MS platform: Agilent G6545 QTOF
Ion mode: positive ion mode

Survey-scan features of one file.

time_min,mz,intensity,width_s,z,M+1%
2.68,469.182,1.9e4,3,1,28
2.68,254.069,1.3e4,3,2,28
2.68,491.164,1.2e4,4,1,27
2.68,838.197,8.7e3,3,1,41
2.68,692.290,6.4e3,8,1,42
2.68,420.259,6.2e3,7,-,-
2.68,503.121,5.3e3,5,-,-
2.68,331.296,4.4e3,4,-,-
2.68,451.171,4.1e3,4,-,-
2.68,507.131,3.7e3,3,-,-
2.68,255.066,3.4e3,5,-,-
2.68,618.149,3.2e3,4,-,-
2.68,486.209,3.1e3,4,1,41
2.69,669.266,1.8e4,5,1,42
2.69,711.177,3.9e3,4,1,42
2.70,383.652,1.1e4,3,2,50
2.70,415.193,8.6e3,9,1,23
2.70,732.216,5.3e3,5,1,43
2.70,433.165,3.8e3,2,-,-
2.70,281.049,2.9e3,8,-,-
2.71,643.250,1.6e4,6,1,45
2.71,501.137,1.4e4,3,1,28
2.71,640.199,4.0e3,7,1,47
2.71,345.312,3.8e3,5,-,-
2.71,438.120,3.5e3,4,1,39
2.71,535.111,3.4e3,7,-,-
2.71,462.177,2.9e3,3,-,-
2.71,554.223,2.9e3,3,-,-
2.71,479.155,2.8e3,3,-,-
2.71,523.145,9.6e3,4,1,35
2.71,399.190,6.2e3,5,1,29
2.71,547.107,4.5e3,5,1,27
2.71,403.136,4.5e3,4,1,31
2.71,461.144,4.4e3,3,-,-
2.71,331.154,3.8e3,3,-,-
2.71,137.024,3.7e3,4,-,-
2.72,389.142,1.5e4,4,1,17
2.72,257.081,1.2e4,3,1,18
2.72,107.049,1.1e4,6,-,-
2.72,545.126,1.0e4,5,1,32
2.72,399.150,1.0e4,8,-,-
2.72,844.374,8.7e3,5,1,45
2.72,361.092,7.5e3,3,1,22
2.72,555.111,7.1e3,5,1,34
2.72,577.064,6.9e3,4,1,33
2.72,603.251,6.6e3,2,-,-
2.72,384.186,6.6e3,4,-,-
2.72,561.093,5.0e3,4,1,30
2.72,638.182,4.8e3,5,1,40
2.72,540.172,4.5e3,4,-,-
2.72,715.270,4.1e3,4,1,51
2.72,299.091,3.8e3,4,-,-
2.72,316.176,3.8e3,32,-,-
2.72,604.243,3.7e3,3,1,36
2.72,406.114,3.3e3,3,-,-
2.72,305.584,2.8e3,7,-,-
2.73,503.173,5.6e3,3,1,25
2.73,498.219,5.6e3,3,1,28
2.73,791.127,3.2e3,3,-,-
2.73,821.087,3.1e3,3,1,59
2.74,767.166,1.7e4,3,1,43
2.74,239.212,5.7e3,4,-,-
2.74,789.147,5.1e3,3,1,42
2.74,565.786,3.0e3,3,2,63
2.74,397.211,2.9e3,3,-,-
2.75,449.179,1.0e4,4,1,29
2.75,584.270,6.3e3,3,-,-
2.75,471.065,3.3e3,3,-,-
2.75,455.095,2.8e3,4,-,-
2.76,238.180,1.9e4,3,1,17
2.76,278.212,8.8e3,4,-,-
2.76,637.137,8.6e3,4,1,31
2.76,517.066,8.1e3,4,1,29
2.76,633.188,5.9e3,4,-,-
2.76,358.130,5.7e3,4,-,-
2.76,418.243,5.4e3,6,1,27
2.76,391.194,3.4e3,4,-,-
2.76,569.084,3.3e3,4,-,-
2.76,597.147,3.3e3,5,-,-
2.76,516.109,3.2e3,3,-,-
2.76,387.199,3.0e3,4,-,-
2.76,461.200,3.0e3,4,-,-
2.76,627.421,2.9e3,3,1,41
2.76,662.208,6.6e3,4,1,42
2.76,449.322,4.2e3,3,-,-
2.77,797.177,1.4e4,3,1,45
2.77,350.100,5.6e3,4,1,25
2.77,819.158,4.3e3,3,1,47
2.77,385.147,4.3e3,4,-,-
2.77,273.073,4.3e3,4,-,-
2.77,678.311,3.5e3,6,-,-
2.77,418.067,3.4e3,3,-,-
2.77,821.136,2.8e3,3,1,38
2.77,840.273,2.8e3,6,-,-
2.78,463.338,1.6e4,3,1,25
2.78,829.252,7.5e3,8,1,45
2.78,119.049,6.0e3,5,-,-
2.78,344.243,4.2e3,4,-,-
2.78,396.105,4.2e3,4,-,-
2.78,932.353,3.7e3,6,1,53
